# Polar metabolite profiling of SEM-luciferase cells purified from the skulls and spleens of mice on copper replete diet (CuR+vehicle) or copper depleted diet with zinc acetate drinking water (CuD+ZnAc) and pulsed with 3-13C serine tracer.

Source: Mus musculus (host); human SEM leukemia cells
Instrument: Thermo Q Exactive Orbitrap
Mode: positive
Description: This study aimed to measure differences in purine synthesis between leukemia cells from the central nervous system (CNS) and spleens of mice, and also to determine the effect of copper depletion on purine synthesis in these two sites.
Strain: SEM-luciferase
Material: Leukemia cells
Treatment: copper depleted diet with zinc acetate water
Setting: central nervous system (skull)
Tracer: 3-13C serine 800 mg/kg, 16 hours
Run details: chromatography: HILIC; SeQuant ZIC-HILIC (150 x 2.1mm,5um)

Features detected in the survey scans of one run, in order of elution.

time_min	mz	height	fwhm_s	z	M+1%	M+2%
2.57	164.092	2.9e5	10	-	-	-
2.57	258.199	2.8e5	8	-	-	-
2.57	89.059	2.8e5	10	-	-	-
2.57	398.304	2.7e5	17	-	-	-
2.59	137.082	1.2e6	15	-	-	-
2.59	179.092	6.6e5	25	-	-	-
2.59	168.122	6.1e5	11	-	-	-
2.59	298.174	3.4e5	18	-	-	-
2.59	113.070	2.8e5	14	-	-	-
2.59	270.147	2.7e5	18	-	-	-
2.59	112.075	1.9e5	13	-	-	-
2.61	298.085	1.1e6	17	-	-	-
2.61	87.091	4.5e5	13	-	-	-
2.61	253.122	4.0e5	21	-	-	-
2.65	100.075	4.3e5	22	-	-	-
2.65	194.117	2.7e5	21	-	-	-
2.65	216.156	2.3e5	20	-	-	-
2.65	148.042	2.3e5	8	-	-	-
2.65	290.259	2.2e5	7	-	-	-
2.65	290.113	2.1e5	7	-	-	-
2.67	504.857	6.4e5	15	-	-	-
2.67	144.065	2.7e5	25	-	-	-
2.67	313.131	2.4e5	26	-	-	-
2.67	116.106	2.3e5	15	-	-	-
2.69	208.152	4.0e5	20	-	-	-
2.69	441.921	3.0e5	14	-	-	-
2.69	301.193	2.9e5	15	-	-	-
2.69	348.048	2.4e5	7	-	-	-
2.69	181.158	2.2e5	13	-	-	-
2.69	367.177	2.1e5	11	-	-	-
2.69	708.455	2.0e5	15	-	-	-
2.71	372.240	1.8e5	10	-	-	-
2.71	184.096	1.8e5	5	-	-	-
2.72	863.601	2.4e5	11	-	-	-
2.72	299.150	2.4e5	7	-	-	-
2.72	193.001	2.0e5	15	-	-	-
2.74	172.152	2.3e5	20	-	-	-
2.74	74.060	2.1e5	13	-	-	-
2.74	243.093	2.0e5	6	-	-	-
2.74	117.102	1.8e5	16	-	-	-
2.76	284.169	2.6e5	10	-	-	-
2.76	488.859	2.3e5	7	-	-	-
2.78	154.049	3.0e5	14	-	-	-
2.78	445.026	2.5e5	15	-	-	-
2.78	81.394	2.5e5	18	-	-	-
2.78	126.054	2.3e5	13	-	-	-
2.78	111.055	2.2e5	18	-	-	-
2.78	114.110	2.1e5	18	-	-	-
2.78	438.195	2.1e5	16	-	-	-
2.78	283.181	2.0e5	7	-	-	-
2.78	78.174	1.7e5	9	-	-	-
2.80	229.150	5.4e5	25	-	-	-
2.80	304.200	3.1e5	32	-	-	-
2.80	474.881	2.6e5	8	-	-	-
2.82	155.081	3.9e5	16	-	-	-
2.82	162.058	2.8e5	16	-	-	-
2.82	380.317	1.9e5	8	-	-	-
2.84	900.831	1.1e6	9	1	31	30
2.84	910.822	8.0e5	14	1	39	43
2.84	153.065	6.5e5	15	-	-	-
2.84	486.975	5.7e5	16	-	-	-
2.84	254.153	3.7e5	22	-	-	-
2.84	358.351	3.3e5	59	-	-	-
2.84	207.015	3.2e5	53	-	-	-
2.84	780.557	2.1e5	21	-	-	-
2.86	101.070	1.4e6	6	-	-	-
2.86	170.092	1.0e6	14	-	-	-
2.86	474.983	9.7e5	24	-	-	-
2.86	468.874	8.5e5	17	-	-	-
2.86	905.866	7.3e5	15	-	-	-
2.86	102.054	6.9e5	16	-	-	-
2.86	475.974	6.5e5	24	-	-	-
2.86	165.113	6.3e5	17	-	-	-
2.86	250.087	6.2e5	11	-	-	-
2.86	209.100	5.9e5	21	-	-	-
2.86	558.165	3.3e5	21	-	-	-
2.86	188.092	3.3e5	5	-	-	-
2.86	234.129	3.2e5	25	-	-	-
2.86	907.864	3.0e5	8	-	-	-
2.86	848.226	2.6e5	13	-	-	-
2.86	518.223	2.6e5	14	-	-	-
2.86	894.823	2.6e5	7	-	-	-
2.86	512.382	2.5e5	17	-	-	-
2.88	868.858	1.3e6	11	1	48	34
2.88	160.132	7.7e5	13	-	-	-
2.88	731.572	2.9e5	20	-	-	-
2.88	736.541	2.8e5	19	-	-	-
2.88	577.379	2.6e5	21	-	-	-
2.88	290.259	2.2e5	7	-	-	-
2.88	788.512	2.0e5	16	-	-	-
2.88	124.039	1.9e5	8	-	-	-
2.90	85.028	5.0e5	6	-	-	-
2.90	505.948	3.3e5	21	-	-	-
2.90	570.423	3.1e5	92	-	-	-
2.90	773.556	2.8e5	17	-	-	-
2.90	396.177	2.6e5	64	-	-	-
2.92	231.079	4.0e5	16	-	-	-
2.92	498.849	3.8e5	22	-	-	-
2.92	752.484	3.2e5	22	-	-	-
2.92	337.315	2.6e5	33	-	-	-
2.92	461.180	2.3e5	10	-	-	-
2.94	147.076	7.4e5	14	-	-	-
2.94	876.892	6.7e5	17	-	-	-
2.94	523.921	4.8e5	14	-	-	-
2.94	139.050	3.7e5	29	-	-	-
2.94	148.096	3.2e5	14	-	-	-
2.94	111.493	2.9e5	39	-	-	-
2.94	614.449	2.7e5	17	-	-	-
2.94	90.065	2.7e5	7	-	-	-
2.94	87.623	2.6e5	7	-	-	-
2.95	449.942	1.2e6	37	1	20	-
2.95	442.011	1.1e6	16	-	-	-
2.95	233.147	7.6e5	14	-	-	-
2.95	85.028	7.1e5	6	-	-	-
2.95	261.123	4.8e5	16	-	-	-
2.95	845.410	3.8e5	47	-	-	-
2.95	217.101	3.4e5	10	-	-	-
2.95	144.101	3.2e5	17	-	-	-
2.95	533.353	2.3e5	19	-	-	-
2.95	741.492	2.3e5	26	-	-	-
2.95	71.049	2.3e5	8	-	-	-
2.95	72.049	2.1e5	60	-	-	-
2.97	154.097	1.1e6	9	-	-	-
2.97	136.086	1.0e6	14	-	-	-
2.97	179.092	8.8e5	17	-	-	-
2.97	110.071	8.1e5	9	-	-	-
2.97	163.097	8.0e5	10	-	-	-
2.97	115.086	7.4e5	8	-	-	-
2.97	127.086	6.6e5	8	-	-	-
2.97	125.070	6.5e5	13	-	-	-
2.97	126.102	6.3e5	22	-	-	-
2.97	175.097	6.3e5	9	-	-	-
2.97	166.097	6.2e5	14	-	-	-
2.97	368.984	6.2e5	9	-	-	-
2.97	193.107	6.1e5	14	-	-	-
2.97	150.102	6.0e5	10	-	-	-
2.97	125.082	5.9e5	9	-	-	-
2.97	138.102	5.8e5	9	-	-	-
2.97	148.086	5.7e5	9	-	-	-
2.97	139.097	5.6e5	9	-	-	-
2.97	173.080	5.2e5	10	-	-	-
2.97	190.107	4.9e5	8	-	-	-
2.97	181.108	4.9e5	7	-	-	-
2.97	87.091	4.8e5	7	-	-	-
2.97	156.076	4.8e5	7	-	-	-
2.97	155.092	4.8e5	10	-	-	-
2.97	123.066	4.8e5	14	-	-	-
2.97	199.983	4.7e5	6	-	-	-
2.97	139.086	4.6e5	11	-	-	-
2.97	168.112	4.5e5	14	-	-	-
2.97	114.127	4.1e5	11	-	-	-
2.97	138.066	3.8e5	14	-	-	-
2.97	145.096	3.7e5	17	-	-	-
2.97	227.099	3.3e5	31	-	-	-
2.97	161.081	3.1e5	9	-	-	-
2.97	305.145	2.8e5	23	-	-	-
2.97	114.066	2.8e5	13	-	-	-
2.97	90.546	2.7e5	60	-	-	-
2.97	696.403	2.6e5	15	-	-	-
2.97	380.318	2.1e5	9	-	-	-
2.99	149.081	8.4e5	9	-	-	-
2.99	817.901	7.6e5	60	-	-	-
2.99	168.011	6.7e5	9	-	-	-
2.99	152.081	6.6e5	9	-	-	-
2.99	167.092	5.0e5	14	-	-	-
2.99	191.092	4.3e5	14	-	-	-
2.99	424.340	3.5e5	19	-	-	-
2.99	194.138	3.0e5	14	-	-	-
2.99	750.375	2.8e5	48	-	-	-
2.99	359.188	2.2e5	8	-	-	-
3.01	445.978	8.2e5	41	-	-	-
3.01	428.925	4.4e5	25	-	-	-
3.01	186.095	4.1e5	15	-	-	-
3.01	242.095	3.8e5	13	-	-	-
3.01	102.091	2.4e5	13	-	-	-
3.01	186.148	2.3e5	10	-	-	-
3.03	121.039	4.5e5	24	-	-	-
3.03	403.096	2.5e5	38	-	-	-
3.05	844.407	8.1e5	36	-	-	-
3.05	240.097	8.0e5	14	-	-	-
3.05	450.948	2.2e5	13	-	-	-
3.05	253.185	2.0e5	15	-	-	-
3.05	731.507	2.0e5	10	-	-	-
3.05	90.065	1.8e5	20	-	-	-
3.05	446.212	1.7e5	13	-	-	-
3.05	84.284	1.6e5	17	-	-	-
3.05	86.951	1.4e5	9	-	-	-
3.07	445.993	4.5e5	36	-	-	-
3.07	449.954	3.9e5	32	-	-	-
3.07	561.297	2.7e5	6	-	-	-
3.07	343.279	2.5e5	23	-	-	-
3.07	658.475	1.8e5	21	-	-	-
3.07	814.656	1.6e5	13	-	-	-
3.09	491.953	6.9e5	83	-	-	-
3.09	267.187	2.4e5	60	-	-	-
3.09	255.200	2.2e5	100	-	-	-
3.09	726.506	1.8e5	6	-	-	-
3.09	780.558	1.7e5	8	-	-	-
3.11	445.926	1.1e6	37	-	-	-
3.11	142.086	2.2e5	10	-	-	-
3.11	445.698	2.2e5	30	-	-	-
3.11	112.075	2.1e5	53	-	-	-
3.11	356.262	1.9e5	7	-	-	-
3.11	198.131	1.8e5	10	-	-	-
3.11	702.504	1.6e5	11	-	-	-
3.11	124.039	1.4e5	16	-	-	-
3.13	445.984	1.2e6	41	-	-	-
3.13	71.939	6.0e5	86	-	-	-
3.13	72.050	2.7e5	65	-	-	-
3.13	446.002	2.3e5	24	-	-	-
3.13	194.117	2.2e5	46	-	-	-
3.13	135.101	1.5e5	8	-	-	-
3.15	71.938	4.9e5	86	-	-	-
3.15	869.915	2.3e5	29	-	-	-
3.15	188.127	2.1e5	7	-	-	-
3.15	242.207	2.0e5	60	-	-	-
3.15	87.510	1.5e5	22	-	-	-
3.18	197.127	1.2e6	16	-	-	-
3.18	270.095	5.6e5	100	-	-	-
3.18	328.991	2.0e5	18	-	-	-
3.18	297.123	1.6e5	33	-	-	-
3.18	355.323	1.5e5	13	-	-	-
3.18	775.606	1.3e5	10	-	-	-
3.20	168.065	6.6e5	15	-	-	-
3.20	558.165	1.4e5	10	-	-	-
3.20	350.141	1.3e5	11	-	-	-
3.22	716.488	1.7e5	20	-	-	-
3.22	142.122	1.6e5	25	-	-	-
3.24	150.026	3.5e5	45	-	-	-
3.24	228.227	1.6e5	26	-	-	-
3.24	87.623	1.5e5	30	-	-	-
3.24	152.070	1.5e5	26	-	-	-
3.24	204.085	1.5e5	8	-	-	-
3.24	419.090	1.5e5	31	-	-	-
3.24	90.066	1.5e5	16	-	-	-
3.26	122.071	1.1e6	8	-	-	-
3.26	127.086	6.4e5	21	-	-	-
3.26	268.096	3.9e5	30	-	-	-
3.26	150.054	3.0e5	17	-	-	-
3.26	336.009	2.9e5	42	-	-	-
3.26	186.075	2.6e5	36	-	-	-
3.26	163.075	2.0e5	36	-	-	-
3.26	95.060	1.9e5	21	-	-	-
3.28	384.291	1.3e5	8	-	-	-
3.30	840.614	1.7e5	17	-	-	-
3.30	796.553	1.5e5	8	-	-	-
3.30	117.102	1.4e5	7	-	-	-
3.32	131.033	4.5e5	13	-	-	-
3.32	234.144	1.7e5	25	-	-	-
3.32	235.003	1.6e5	10	-	-	-
3.32	213.085	1.5e5	15	-	-	-
3.34	257.107	3.1e5	18	-	-	-
3.34	128.070	2.6e5	67	-	-	-
3.34	264.071	2.2e5	11	-	-	-
3.34	414.020	2.0e5	9	-	-	-
3.34	192.137	1.9e5	7	-	-	-
3.36	313.131	2.6e5	59	-	-	-
3.36	283.069	2.3e5	40	-	-	-
3.36	343.097	1.7e5	18	-	-	-
3.36	144.138	1.1e5	13	-	-	-
3.37	198.086	4.5e5	52	-	-	-
3.37	369.332	3.0e5	24	-	-	-
3.37	222.119	2.8e5	46	-	-	-
3.37	477.280	2.0e5	9	-	-	-
3.37	731.572	1.9e5	26	-	-	-
3.37	521.302	1.9e5	14	-	-	-
3.37	188.127	1.7e5	21	-	-	-
3.37	186.148	1.7e5	44	-	-	-
3.37	295.142	1.6e5	56	-	-	-
3.37	446.203	1.6e5	10	-	-	-
3.37	210.183	1.5e5	14	-	-	-
3.37	309.215	1.5e5	8	-	-	-
3.37	780.558	1.3e5	9	-	-	-
3.37	751.378	1.1e5	11	-	-	-
3.39	215.136	3.5e5	36	-	-	-
3.39	146.117	2.8e5	30	-	-	-
3.39	112.050	1.6e5	15	-	-	-
3.39	414.209	1.5e5	15	-	-	-
3.39	380.318	1.5e5	16	-	-	-
3.39	298.085	1.2e5	26	-	-	-
3.41	123.080	1.7e5	28	-	-	-
3.41	378.150	1.3e5	15	-	-	-
3.43	151.115	2.3e5	23	-	-	-
3.43	366.986	1.7e5	10	-	-	-
3.43	281.165	1.5e5	9	-	-	-
3.43	163.147	1.3e5	23	-	-	-
3.45	72.080	1.8e5	37	-	-	-
3.45	170.092	1.7e5	22	-	-	-
3.45	745.559	1.5e5	10	-	-	-
3.45	232.138	1.4e5	9	-	-	-
3.45	200.091	1.3e5	16	-	-	-
3.45	334.296	1.3e5	15	-	-	-
3.45	421.312	1.3e5	22	-	-	-
3.45	366.354	1.2e5	11	-	-	-
3.47	239.171	6.3e5	22	-	-	-
3.47	413.961	5.8e5	21	-	-	-
3.47	172.060	4.0e5	22	-	-	-
3.47	402.983	2.2e5	32	-	-	-
3.47	116.106	1.6e5	11	-	-	-
3.47	720.554	1.5e5	7	-	-	-
3.49	202.106	1.1e6	53	-	-	-
3.49	270.053	3.0e5	28	-	-	-
3.49	370.312	2.0e5	33	-	-	-
3.49	327.187	1.8e5	11	-	-	-
3.49	389.238	1.6e5	7	-	-	-
3.49	350.141	1.6e5	20	-	-	-
3.49	512.383	1.3e5	5	-	-	-
3.51	179.063	1.9e5	33	-	-	-
3.51	381.151	1.5e5	73	-	-	-
3.53	90.054	1.8e5	34	-	-	-
3.53	174.075	1.5e5	18	-	-	-
3.53	356.263	1.4e5	17	-	-	-
3.55	112.086	1.3e6	6	-	-	-
3.55	122.071	8.8e5	5	-	-	-
3.55	137.082	6.1e5	10	-	-	-
3.55	140.081	5.8e5	17	-	-	-
3.55	136.086	4.5e5	22	-	-	-
3.55	126.066	3.1e5	28	-	-	-
3.55	125.082	3.1e5	26	-	-	-
3.55	276.171	2.4e5	23	-	-	-
3.55	190.107	2.3e5	15	-	-	-
3.55	658.475	1.8e5	9	-	-	-
3.55	120.044	1.8e5	18	-	-	-
3.55	283.180	1.7e5	79	-	-	-
3.55	157.133	1.3e5	16	-	-	-
3.57	355.323	1.6e5	24	-	-	-
3.57	210.183	1.2e5	9	-	-	-
3.59	330.104	1.8e5	20	-	-	-
3.59	766.541	1.3e5	6	-	-	-
3.59	796.551	1.1e5	10	-	-	-
3.60	254.205	1.4e5	14	-	-	-
3.60	489.331	1.3e5	21	-	-	-
3.62	229.150	8.3e5	23	-	-	-
3.62	101.070	6.5e5	8	-	-	-
3.62	97.076	5.2e5	11	-	-	-
3.62	162.075	3.5e5	25	-	-	-
3.62	157.096	1.7e5	18	-	-	-
3.62	256.169	1.7e5	14	-	-	-
3.64	73.076	1.1e6	10	-	-	-
3.64	143.081	1.0e6	18	-	-	-
3.64	791.935	4.8e5	6	-	-	-
3.64	166.077	4.1e5	14	-	-	-
3.64	98.071	3.9e5	9	-	-	-
3.64	154.097	3.2e5	22	-	-	-
3.64	256.040	3.1e5	10	-	-	-
3.64	246.127	2.4e5	21	-	-	-
3.64	324.275	2.0e5	79	-	-	-
3.64	145.096	1.5e5	17	-	-	-
3.64	537.157	1.2e5	9	-	-	-
3.66	85.076	2.6e5	10	-	-	-
3.68	731.572	1.5e5	6	-	-	-
3.68	247.160	1.5e5	10	-	-	-
3.68	152.070	1.3e5	47	-	-	-
3.68	682.453	1.1e5	8	-	-	-
3.68	123.040	1.1e5	10	-	-	-
3.68	719.544	1.1e5	9	-	-	-
3.70	158.117	3.4e5	22	-	-	-
3.70	366.986	2.7e5	10	-	-	-
3.70	420.296	2.0e5	84	-	-	-
3.70	75.055	1.9e5	94	-	-	-
3.70	77.038	1.7e5	23	-	-	-
3.70	368.406	1.7e5	6	-	-	-
3.70	95.060	1.4e5	8	-	-	-
3.70	814.655	1.3e5	18	-	-	-
3.70	90.066	1.1e5	14	-	-	-
3.72	149.059	9.5e5	28	-	-	-
3.72	184.096	4.8e5	53	-	-	-
3.72	593.996	4.5e5	20	1	30	-
3.72	207.111	3.2e5	34	-	-	-
3.72	166.144	1.7e5	21	-	-	-
3.72	772.553	1.6e5	46	-	-	-
3.72	366.353	1.3e5	49	-	-	-
3.72	502.213	1.1e5	11	-	-	-
3.72	87.623	1.1e5	24	-	-	-
3.74	136.111	1.9e5	44	-	-	-
3.74	138.054	1.6e5	40	-	-	-
3.74	200.091	1.2e5	7	-	-	-
3.74	271.087	1.2e5	14	-	-	-
3.76	111.081	5.4e5	25	-	-	-
3.76	445.309	1.5e5	14	-	-	-
3.76	171.102	1.4e5	8	-	-	-
3.78	126.100	1.3e6	24	-	-	-
3.78	190.085	7.2e5	29	-	-	-
3.78	131.049	4.4e5	28	-	-	-
3.78	112.039	3.4e5	23	-	-	-
3.78	107.049	3.1e5	24	-	-	-
3.78	152.107	2.4e5	26	-	-	-
3.78	294.106	2.4e5	72	-	-	-
3.78	148.075	2.1e5	16	-	-	-
3.78	310.099	2.0e5	72	-	-	-
3.78	192.068	1.7e5	21	-	-	-
3.78	290.259	1.5e5	7	-	-	-
3.78	350.141	1.5e5	15	-	-	-
3.78	816.610	1.3e5	14	-	-	-
3.78	356.262	1.2e5	13	-	-	-
3.78	150.062	1.2e5	21	-	-	-
3.80	128.101	8.4e5	25	-	-	-
3.80	167.083	4.3e5	21	-	-	-
3.80	226.079	1.7e5	17	-	-	-
3.80	121.064	1.5e5	26	-	-	-
